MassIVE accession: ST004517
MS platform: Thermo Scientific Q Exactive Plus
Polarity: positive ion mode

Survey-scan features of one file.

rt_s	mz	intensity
660	545.535	1.1e6
660	542.130	1.1e6
660	545.133	1.1e6
660	541.728	1.0e6
660	555.350	9.4e5
660	544.342	9.4e5
660	548.539	9.3e5
660	552.346	9.3e5
660	548.940	8.5e5
660	440.261	8.4e5
660	551.944	8.4e5
660	694.186	8.3e5
660	543.940	7.9e5
660	559.558	6.9e5
660	549.141	5.7e5
660	545.736	5.7e5
660	675.668	5.6e5
660	685.673	5.4e5
660	552.546	5.1e5
661	245.153	2.1e6
661	651.374	1.2e6
661	536.087	1.0e6
661	535.836	1.0e6
661	553.939	9.5e5
661	568.363	8.6e5
661	544.543	4.8e5
661	550.285	4.7e5
662	567.761	3.5e6
662	567.962	3.0e6
662	567.560	2.6e6
662	568.162	1.8e6
662	564.356	1.3e6
662	554.140	1.3e6
662	552.946	1.2e6
662	550.734	1.2e6
662	564.557	1.1e6
662	564.155	1.1e6
662	552.746	1.0e6
662	557.545	1.0e6
662	560.951	9.9e5
662	550.935	9.1e5
662	557.746	8.4e5
662	553.147	8.2e5
662	561.151	8.0e5
662	554.541	7.2e5
662	705.192	7.1e5
662	557.345	7.0e5
662	560.750	6.6e5
662	564.757	6.3e5
662	704.942	5.6e5
662	551.136	5.1e5
662	692.422	4.6e5
662	498.962	2.4e6
662	739.426	2.1e6
662	547.093	1.2e6
662	563.146	1.1e6
662	546.842	9.4e5
662	202.216	9.0e5
662	487.611	7.6e5
662	730.913	7.0e5
662	481.936	6.5e5
662	702.390	6.2e5
662	493.287	6.1e5
662	539.327	5.0e5
662	686.674	4.6e5
663	576.566	3.4e6
663	576.767	2.8e6
663	576.366	2.4e6
663	576.967	1.6e6
663	562.945	1.4e6
663	561.752	1.4e6
663	573.161	1.3e6
663	559.540	1.2e6
663	569.756	1.1e6
663	454.936	1.1e6
663	566.350	1.1e6
663	573.362	1.1e6
663	559.740	9.9e5
663	562.744	9.9e5
663	561.551	9.6e5
663	561.953	9.2e5
663	572.960	9.1e5
663	566.551	8.9e5
663	566.150	8.2e5
663	559.339	7.8e5
663	569.956	7.7e5
663	569.555	7.6e5
663	577.168	7.1e5
663	573.563	6.9e5
663	716.199	6.3e5
663	559.941	5.9e5
663	563.346	5.7e5
663	562.154	5.1e5
663	566.752	4.7e5
664	382.154	8.4e5
664	442.316	7.4e5
664	673.888	6.4e5
664	560.141	5.5e5
664	267.123	5.4e5
665	585.371	4.1e6
